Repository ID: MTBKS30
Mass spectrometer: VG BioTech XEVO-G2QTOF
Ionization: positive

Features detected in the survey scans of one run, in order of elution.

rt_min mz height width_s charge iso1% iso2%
9.67 223.987 2.4e2 4 - - -
9.67 90.503 3.0e2 1 - - -
9.67 131.533 2.1e2 1 - - -
9.67 91.506 1.5e2 3 - - -
9.67 281.243 1.3e2 2 - - -
9.68 141.984 2.1e2 3 - - -
9.68 142.987 1.2e2 2 - - -
9.68 450.111 1.1e2 4 - - -
9.68 142.125 3.4e2 2 - - -
9.68 186.980 3.6e2 6 - - -
9.68 354.408 2.2e2 2 - - -
9.68 284.911 1.4e2 4 - - -
9.68 99.510 1.2e2 8 - - -
9.68 160.983 1.1e2 2 - - -
9.69 151.032 1.1e2 3 - - -
9.69 142.122 4.9e2 12 - - -
9.69 281.249 1.9e2 2 - - -
9.69 132.532 1.3e2 1 - - -
9.69 101.068 1.1e2 3 - - -
9.70 449.119 1.1e2 2 - - -
9.70 331.282 1.1e2 3 - - -
9.70 188.952 1.1e2 2 - - -
9.70 355.099 1.8e2 2 - - -
9.71 190.956 1.5e2 4 - - -
9.71 130.048 2.5e2 6 - - -
9.71 139.987 5.2e2 2 - - -
9.71 449.109 2.4e2 3 - - -
9.72 90.509 2.1e2 1 - - -
9.72 141.980 1.5e2 2 - - -
9.72 101.071 1.2e2 2 - - -
9.73 147.929 2.1e2 1 - - -
9.73 115.966 1.0e2 2 - - -
9.73 648.206 2.2e2 5 - - -
9.73 158.960 2.2e2 3 - - -
9.73 148.065 1.2e2 1 - - -
9.73 160.097 1.1e2 4 - - -
9.74 188.954 1.2e2 2 - - -
9.74 131.533 2.5e2 2 - - -
9.74 114.016 1.2e2 3 - - -
9.75 251.138 2.8e2 2 - - -
9.75 148.060 2.4e2 3 - - -
9.75 141.979 1.6e2 3 - - -
9.75 149.929 1.5e2 4 - - -
9.75 381.075 1.5e2 3 - - -
9.75 131.529 1.3e2 3 - - -
9.75 224.165 2.3e2 5 - - -
9.75 283.262 1.7e2 2 - - -
9.78 113.017 4.6e2 6 - - -
9.78 156.990 2.0e2 2 - - -
9.78 188.959 1.8e2 3 - - -
9.78 102.036 1.3e2 3 - - -
9.78 140.991 1.2e2 6 - - -
9.78 110.519 1.2e2 3 - - -
9.78 94.544 1.1e2 2 - - -
9.78 132.529 1.7e2 4 - - -
9.78 284.915 1.2e2 5 - - -
9.79 223.987 2.5e2 3 - - -
9.79 454.293 1.9e2 2 - - -
9.79 182.963 2.4e2 4 - - -
9.79 281.249 2.3e2 1 - - -
9.80 160.094 1.6e2 3 - - -
9.80 279.226 1.6e2 1 - - -
9.81 224.164 3.1e2 5 - - -
9.81 151.036 1.8e2 3 - - -
9.81 143.957 1.5e2 4 - - -
9.81 142.990 1.4e2 4 - - -
9.82 186.983 3.7e2 3 - - -
9.82 355.105 2.1e2 6 - - -
9.82 94.042 1.2e2 1 - - -
9.82 176.094 1.2e2 4 - - -
9.82 147.077 1.2e2 2 - - -
9.83 286.907 1.2e2 1 - - -
9.83 153.959 1.1e2 2 - - -
9.83 184.988 5.3e2 2 - - -
9.83 94.045 2.1e2 2 - - -
9.83 101.072 1.2e2 2 - - -
9.84 148.063 1.5e2 4 - - -
9.84 141.983 3.1e2 3 - - -
9.84 255.229 2.9e2 3 - - -
9.84 149.931 1.9e2 1 - - -
9.84 91.506 1.6e2 1 - - -
9.84 283.263 2.3e2 2 - - -
9.84 176.089 1.7e2 3 - - -
9.84 295.226 1.6e2 2 - - -
9.84 142.130 1.1e2 2 - - -
9.84 277.182 1.1e2 3 - - -
9.85 449.112 3.2e2 2 - - -
9.85 251.138 3.4e2 2 - - -
9.85 281.250 2.0e2 3 - - -
9.85 449.099 1.7e2 2 - - -
9.85 648.218 1.2e2 1 - - -
9.86 355.100 1.7e2 2 - - -
9.86 190.959 1.3e2 4 - - -
9.86 279.231 2.1e2 4 - - -
9.86 335.197 1.5e2 2 - - -
9.86 353.090 1.4e2 2 - - -
9.86 224.170 1.4e2 2 - - -
9.86 142.989 1.1e2 1 - - -
9.87 109.522 1.7e2 2 - - -
9.87 251.132 2.0e2 2 - - -
